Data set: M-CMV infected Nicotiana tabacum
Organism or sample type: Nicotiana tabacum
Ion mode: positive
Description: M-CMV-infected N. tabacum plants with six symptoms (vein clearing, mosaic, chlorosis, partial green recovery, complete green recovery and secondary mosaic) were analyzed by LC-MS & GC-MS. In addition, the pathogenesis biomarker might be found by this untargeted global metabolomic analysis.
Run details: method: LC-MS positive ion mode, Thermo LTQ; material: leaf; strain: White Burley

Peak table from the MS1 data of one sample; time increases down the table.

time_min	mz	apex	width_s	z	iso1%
2.76	298.1	1.7e4	3	-	-
2.76	165.1	1.7e4	6	-	-
2.77	326.2	3.4e4	2	-	-
2.77	384.1	1.9e4	3	-	-
2.77	505.5	1.7e4	5	-	-
2.77	428.1	1.7e4	2	-	-
2.77	387.2	1.5e4	3	-	-
2.77	622.0	1.4e4	2	-	-
2.77	476.5	1.4e4	5	-	-
2.77	490.3	1.3e4	4	-	-
2.77	315.1	1.2e4	2	-	-
2.77	507.5	1.2e4	4	-	-
2.77	496.3	1.2e4	2	-	-
2.77	537.2	1.2e4	6	-	-
2.77	415.5	1.1e4	4	-	-
2.77	508.1	6.8e4	2	1	20
2.77	480.0	3.8e4	2	1	35
2.77	82.3	2.8e4	2	-	-
2.77	368.2	2.6e4	2	-	-
2.77	284.0	2.3e4	3	-	-
2.77	510.1	2.3e4	2	-	-
2.77	440.1	2.0e4	5	-	-
2.77	377.4	2.0e4	2	-	-
2.77	380.2	1.7e4	3	-	-
2.77	488.2	1.4e4	4	-	-
2.77	605.2	1.3e4	2	-	-
2.77	588.3	1.3e4	3	-	-
2.77	378.3	1.3e4	3	-	-
2.77	538.2	1.3e4	3	-	-
2.78	498.0	3.5e4	3	1	48
2.78	656.0	3.1e4	3	-	-
2.78	486.2	2.4e4	3	-	-
2.78	260.1	2.3e4	3	-	-
2.78	154.2	2.1e4	3	-	-
2.78	489.8	2.0e4	2	-	-
2.78	620.1	1.3e4	3	-	-
2.79	849.8	5.3e4	2	1	49
2.79	479.4	4.7e4	2	-	-
2.79	853.9	4.7e4	2	-	-
2.79	654.2	2.9e4	2	1	36
2.79	485.7	2.2e4	4	-	-
2.79	285.1	2.1e4	3	-	-
2.79	367.1	2.0e4	2	-	-
2.79	420.9	1.9e4	2	-	-
2.79	386.3	1.5e4	3	-	-
2.79	638.1	1.5e4	3	-	-
2.79	559.5	1.3e4	4	-	-
2.79	651.0	1.3e4	2	-	-
2.79	641.4	1.2e4	5	-	-
2.79	592.1	1.1e4	3	1	53
2.79	463.4	3.4e4	2	-	-
2.79	351.0	3.4e4	3	-	-
2.79	244.1	3.1e4	4	-	-
2.79	272.3	2.8e4	3	-	-
2.79	501.0	2.7e4	3	-	-
2.79	500.0	2.1e4	3	-	-
2.79	673.0	1.5e4	3	-	-
2.79	338.3	1.3e4	4	-	-
2.79	465.4	1.3e4	3	-	-
2.79	653.2	1.3e4	2	-	-
2.80	282.2	5.6e4	2	1	23
2.80	287.1	4.5e4	2	-	-
2.80	339.3	3.4e4	2	-	-
2.80	464.1	3.4e4	2	-	-
2.80	340.4	2.4e4	2	1	33
2.80	352.1	1.6e4	2	-	-
2.80	390.4	1.5e4	2	-	-
2.80	376.0	1.3e4	4	-	-
2.80	461.1	1.2e4	2	-	-
2.81	427.5	2.3e4	5	-	-
2.81	374.3	1.8e4	2	-	-
2.81	437.3	1.6e4	3	-	-
2.82	353.1	3.4e4	2	-	-
2.82	358.3	3.2e4	2	-	-
2.82	424.2	2.8e4	2	-	-
2.82	321.0	2.7e4	4	-	-
2.82	429.4	1.7e4	4	-	-
2.82	354.1	1.4e4	4	-	-
2.82	411.4	3.8e4	2	1	33
2.82	174.1	3.1e4	5	-	-
2.82	175.1	1.6e4	3	-	-
2.82	640.6	1.3e4	3	-	-
2.82	405.4	1.3e4	5	-	-
2.83	375.3	3.0e4	2	1	37
2.83	271.3	1.6e4	4	-	-
2.83	310.2	1.3e4	3	-	-
2.84	266.0	5.3e4	2	1	25
2.84	317.2	3.5e4	3	-	-
2.84	311.5	2.4e4	3	-	-
2.84	309.4	2.3e4	3	-	-
2.84	318.2	1.5e4	5	-	-
2.84	398.2	3.4e4	2	-	-
2.84	496.5	1.9e4	2	-	-
2.84	403.3	1.5e4	4	-	-
2.84	473.1	1.2e4	7	1	49
2.85	245.2	6.8e4	2	-	-
2.85	80.2	1.6e4	7	-	-
2.85	360.2	1.2e4	3	-	-
2.86	425.3	6.1e4	2	-	-
2.86	340.3	5.5e4	2	-	-
2.86	341.4	2.7e4	2	1	32
2.86	419.6	2.2e4	3	-	-
2.86	241.2	1.3e4	11	-	-
2.86	465.3	1.2e4	2	-	-
2.86	487.1	1.2e4	2	-	-
2.87	187.1	4.1e4	10	-	-
2.87	339.3	3.4e4	2	-	-
2.87	578.4	1.9e4	3	-	-
2.87	380.2	1.7e4	4	-	-
2.87	191.1	1.5e4	12	-	-
2.87	105.1	4.7e4	14	-	-
2.87	297.0	1.9e4	6	-	-
2.87	235.1	1.5e4	10	-	-
2.87	356.1	1.5e4	2	1	32
2.87	505.0	1.4e4	6	-	-
2.87	367.4	1.3e4	2	-	-
2.87	324.9	1.1e4	4	-	-
2.88	293.2	5.5e4	2	1	30
2.88	194.1	2.4e4	12	-	-
2.88	248.1	2.1e4	4	-	-
2.88	471.1	1.3e4	4	-	-
2.88	314.2	1.3e4	6	-	-
2.89	295.3	4.5e4	6	-	-
2.89	286.3	2.3e4	9	-	-
2.89	179.2	1.9e4	11	-	-
2.89	178.1	4.3e4	2	-	-
2.89	209.2	4.3e4	3	-	-
2.89	218.1	3.6e4	6	-	-
2.89	227.1	2.3e4	3	-	-
2.89	373.3	2.2e4	2	-	-
2.89	238.1	1.9e4	3	-	-
2.89	348.0	1.8e4	7	-	-
2.89	146.1	1.7e4	32	-	-
2.89	522.9	1.5e4	4	-	-
2.89	82.4	1.3e4	2	-	-
2.89	395.2	1.2e4	5	-	-
2.89	315.2	1.1e4	4	-	-
2.90	222.1	6.4e4	2	-	-
2.90	219.2	3.0e4	3	-	-
2.90	149.1	2.1e4	18	-	-
2.90	230.1	2.0e4	3	-	-
2.90	484.2	1.8e4	5	1	47
2.90	368.1	1.5e4	3	-	-
2.91	317.3	4.3e4	2	-	-
2.91	705.4	4.3e4	2	1	35
2.91	326.2	2.1e4	3	-	-
2.91	402.3	1.9e4	2	-	-
2.91	243.2	1.4e4	4	-	-
2.91	394.2	1.1e4	3	-	-
2.91	700.1	4.7e4	3	-	-
2.91	506.2	2.5e4	2	-	-
2.91	276.1	1.8e4	3	-	-
2.91	213.0	1.7e4	11	-	-
2.91	226.1	1.7e4	10	-	-
2.92	440.3	3.8e4	2	-	-
2.92	260.1	1.9e4	3	-	-
2.92	240.1	1.9e4	4	-	-
2.92	281.2	1.8e4	11	-	-
2.92	121.0	1.2e4	11	-	-
2.93	92.1	2.5e4	47	-	-
2.94	215.1	2.8e4	3	-	-
2.94	295.9	5.2e4	6	-	-
2.94	445.3	4.3e4	3	-	-
2.94	423.2	4.0e4	3	1	35
2.94	148.1	2.2e4	13	-	-
2.94	346.1	1.7e4	3	-	-
2.94	103.1	1.2e4	4	-	-
2.95	360.1	4.4e4	2	1	25
2.95	404.2	3.2e4	2	-	-
2.95	354.3	1.3e4	4	-	-
2.96	262.8	5.9e4	2	1	21
2.96	210.0	3.3e4	12	-	-
2.96	536.1	2.8e4	2	-	-
2.96	359.4	2.0e4	3	-	-
2.96	415.4	1.5e4	2	-	-
2.96	270.2	1.4e4	4	-	-
2.96	108.0	1.2e4	13	-	-
2.97	166.1	4.6e4	6	-	-
2.97	399.3	3.8e4	2	1	35
2.97	262.1	1.7e4	3	-	-
2.97	251.2	1.2e4	3	-	-
2.97	329.4	1.2e4	3	-	-
2.97	348.3	1.2e4	2	-	-
2.97	364.3	2.1e4	3	-	-
2.97	578.2	1.5e4	8	-	-
2.97	426.3	1.3e4	3	-	-
2.98	431.4	4.4e4	2	-	-
2.98	374.9	3.5e4	2	-	-
2.98	392.1	2.6e4	10	-	-
2.98	313.6	2.0e4	2	-	-
2.98	425.9	1.6e4	3	-	-
2.98	429.5	1.6e4	3	-	-
2.98	575.9	1.4e4	4	-	-
2.98	610.2	1.3e4	6	-	-
2.98	512.8	1.3e4	2	-	-
2.99	318.5	3.8e4	2	-	-
2.99	374.2	2.0e4	2	-	-
2.99	787.0	1.9e4	2	1	73
2.99	238.3	1.8e4	3	-	-
2.99	590.8	1.8e4	3	1	45
2.99	617.1	1.5e4	2	-	-
2.99	532.1	1.5e4	3	-	-
2.99	482.2	1.5e4	3	-	-
2.99	509.8	1.4e4	3	-	-
2.99	475.5	1.4e4	2	-	-
2.99	588.9	1.2e4	2	-	-
2.99	430.2	1.2e4	4	-	-
2.99	330.1	1.2e4	4	-	-
2.99	538.3	1.2e4	3	-	-
2.99	600.5	1.1e4	6	-	-
2.99	486.2	5.7e4	1	-	-
2.99	275.6	4.9e4	2	-	-
2.99	277.2	4.3e4	4	-	-
2.99	524.0	4.3e4	2	1	34
2.99	523.1	4.0e4	2	-	-
2.99	317.0	2.7e4	3	-	-
2.99	510.8	2.6e4	2	-	-
2.99	509.0	2.0e4	3	-	-
2.99	316.5	1.9e4	5	-	-
2.99	730.1	1.9e4	2	-	-
2.99	434.2	1.7e4	6	-	-
2.99	504.0	1.4e4	3	-	-
2.99	789.9	1.4e4	5	-	-
2.99	627.1	1.2e4	2	-	-
2.99	785.1	1.1e4	2	-	-
3.00	231.2	5.6e4	2	-	-
3.00	522.0	3.0e4	3	-	-
3.00	276.9	2.9e4	2	-	-
3.00	319.1	2.7e4	2	1	34
3.00	315.4	2.3e4	2	-	-
3.00	574.1	2.3e4	1	1	33
3.00	731.8	1.8e4	3	1	39
3.00	351.3	1.8e4	2	-	-
3.00	586.1	1.5e4	2	1	60
3.00	634.2	1.3e4	2	-	-
3.00	652.1	1.1e4	2	1	27
3.00	346.3	3.0e4	2	-	-
3.00	211.1	1.9e4	13	-	-
3.00	632.1	1.7e4	3	-	-
3.00	469.4	1.6e4	1	-	-
3.00	352.2	1.2e4	9	-	-
3.01	387.0	5.5e4	3	-	-
3.01	409.2	4.5e4	2	1	37
3.01	216.1	3.9e4	3	-	-
3.01	348.1	1.6e4	2	-	-
3.02	337.1	1.2e4	4	-	-
3.02	294.6	1.1e4	3	-	-
3.03	415.1	6.4e4	2	1	29
3.03	215.1	4.2e4	3	-	-
3.03	220.2	3.6e4	3	-	-
3.03	413.2	3.3e4	2	-	-
3.03	389.3	2.3e4	2	-	-
3.03	390.6	2.1e4	2	-	-
3.03	312.8	1.9e4	3	-	-
3.03	313.7	1.8e4	3	-	-
3.03	441.0	1.7e4	3	-	-
3.03	437.5	1.6e4	4	-	-
3.03	497.2	1.3e4	2	-	-
3.03	280.1	6.9e4	25	1	28
3.03	414.1	6.1e4	3	-	-
3.03	142.1	5.1e4	2	-	-
3.03	519.2	4.7e4	3	1	23
3.03	295.2	3.3e4	3	-	-
3.03	559.4	2.5e4	2	-	-
3.03	483.2	1.7e4	5	-	-
3.03	393.2	1.4e4	3	-	-
3.03	328.1	1.2e4	4	-	-
3.04	553.8	3.5e4	3	1	33
3.04	454.4	1.5e4	2	-	-
3.04	577.1	1.3e4	4	-	-
3.04	113.0	1.3e4	7	-	-
3.04	518.5	1.3e4	4	-	-
3.04	308.7	1.2e4	4	-	-
3.05	190.1	3.1e4	5	-	-
3.05	303.4	3.1e4	6	-	-
3.05	286.2	2.5e4	5	-	-
3.05	330.4	1.7e4	2	-	-
3.05	438.2	1.2e4	5	-	-
3.06	209.2	4.7e4	2	-	-
3.06	295.9	4.4e4	5	-	-
3.06	260.1	3.6e4	2	-	-
3.06	404.2	2.2e4	3	-	-
3.06	178.1	1.9e4	3	-	-
3.06	227.2	1.8e4	6	-	-
3.06	225.2	1.6e4	3	-	-
3.06	402.2	1.4e4	8	-	-
3.06	221.2	1.1e4	5	-	-
3.06	443.4	5.1e4	2	1	29
3.06	147.1	2.5e4	33	-	-
3.06	130.1	1.7e4	12	-	-
3.07	256.1	4.9e4	2	-	-
3.07	85.0	2.9e4	13	-	-
3.07	258.1	1.9e4	3	-	-
3.08	138.0	5.5e4	2	-	-
3.08	375.3	2.3e4	2	-	-
3.09	496.4	4.4e4	2	-	-
3.09	145.1	2.8e4	4	-	-
3.09	497.4	2.8e4	2	1	45
3.09	876.8	2.0e4	3	-	-
3.09	154.1	1.4e4	4	-	-
3.10	401.1	3.9e4	6	-	-
3.10	736.1	3.7e4	3	-	-
3.11	305.1	3.1e4	10	-	-
3.11	294.2	1.4e4	8	-	-
3.12	266.1	5.4e4	2	1	21
3.12	105.1	4.4e4	6	-	-
3.12	223.1	2.6e4	4	-	-
3.12	115.1	2.1e4	13	-	-
3.12	669.2	2.0e4	2	-	-
3.12	157.1	1.9e4	26	-	-
3.12	284.1	1.4e4	4	-	-
3.12	318.2	1.2e4	4	-	-
3.12	90.1	3.9e4	49	-	-
3.12	235.0	2.9e4	2	-	-
3.12	736.8	1.8e4	2	-	-
3.12	503.1	1.5e4	3	-	-
3.12	290.1	1.5e4	19	-	-
3.13	347.3	3.3e4	3	-	-
3.13	418.2	3.0e4	2	-	-
3.13	487.2	1.4e4	7	-	-
3.13	494.7	1.1e4	16	-	-
3.14	423.3	6.6e4	2	1	20
3.14	346.3	5.5e4	2	-	-
3.14	442.4	1.8e4	3	-	-
3.14	578.9	1.2e4	7	-	-
3.14	329.3	1.2e4	4	-	-
3.15	568.1	1.3e4	7	-	-
3.15	536.4	4.3e4	2	-	-
3.15	257.2	3.3e4	2	-	-
3.15	303.5	2.1e4	4	-	-
3.15	271.2	1.3e4	7	-	-
3.16	559.4	6.7e4	2	1	40
3.16	340.2	3.7e4	2	-	-
3.16	553.4	2.5e4	3	-	-
3.16	437.1	2.1e4	3	-	-
3.16	356.0	1.8e4	2	-	-
3.16	335.2	1.6e4	2	-	-
3.16	345.5	1.3e4	3	-	-
3.16	407.4	1.2e4	3	-	-
3.17	432.2	3.4e4	4	-	-
3.18	94.1	3.1e4	27	-	-
3.18	176.1	2.8e4	4	-	-
3.18	371.3	1.4e4	4	-	-
3.18	405.3	3.5e4	3	-	-
3.18	553.9	2.7e4	5	-	-
3.18	436.4	1.4e4	2	-	-
3.18	366.2	1.2e4	5	-	-
3.18	285.2	1.1e4	6	-	-
3.19	209.9	6.4e4	2	-	-
3.19	554.2	4.6e4	3	1	43
3.19	324.2	1.6e4	2	-	-
3.19	584.3	1.2e4	2	-	-
3.19	323.2	1.2e4	4	-	-
3.19	374.1	1.1e4	2	-	-
3.20	260.3	3.6e4	2	1	27
3.20	309.4	1.2e4	4	-	-
3.21	688.3	5.4e4	2	1	40
3.21	517.3	2.1e4	5	-	-
3.21	313.3	1.6e4	2	-	-
3.21	318.3	1.4e4	4	-	-
3.21	513.0	1.2e4	3	-	-
3.21	354.4	1.1e4	4	-	-
3.22	171.1	3.6e4	6	-	-
3.22	156.1	3.1e4	2	-	-
3.22	511.0	1.9e4	3	-	-
3.22	378.8	1.5e4	3	-	-
3.22	538.2	3.2e4	3	1	50
3.22	511.6	2.9e4	4	-	-
3.22	516.7	2.7e4	2	-	-
3.22	704.2	2.7e4	3	1	36
3.22	276.1	2.1e4	2	-	-
3.22	255.2	2.0e4	3	-	-
3.22	379.2	1.9e4	5	-	-
3.22	889.1	1.5e4	3	-	-
3.22	484.1	1.3e4	3	-	-
3.22	855.4	1.3e4	4	-	-
3.22	470.6	1.2e4	4	-	-
3.23	434.2	3.3e4	3	1	40
3.23	685.6	2.8e4	2	-	-
3.23	298.1	2.4e4	2	-	-
3.23	299.2	1.7e4	3	-	-
3.23	262.2	1.5e4	3	-	-
3.23	499.9	1.5e4	2	-	-
3.24	510.7	1.4e4	4	-	-
3.25	397.1	1.4e4	3	-	-
3.25	190.1	2.9e4	3	-	-
3.25	347.2	2.9e4	4	-	-
3.25	518.8	2.5e4	4	-	-
3.25	392.3	2.1e4	3	-	-
3.25	491.7	1.3e4	3	-	-
3.25	350.2	1.2e4	2	-	-
3.25	496.5	1.2e4	4	-	-
3.26	347.4	3.4e4	3	-	-
3.26	231.2	2.6e4	3	-	-
3.26	348.2	2.3e4	3	-	-
3.26	519.3	1.9e4	5	-	-
3.26	945.5	1.8e4	2	-	-
3.26	293.2	1.5e4	3	-	-
3.26	405.3	1.4e4	3	-	-
3.26	439.3	1.3e4	5	-	-
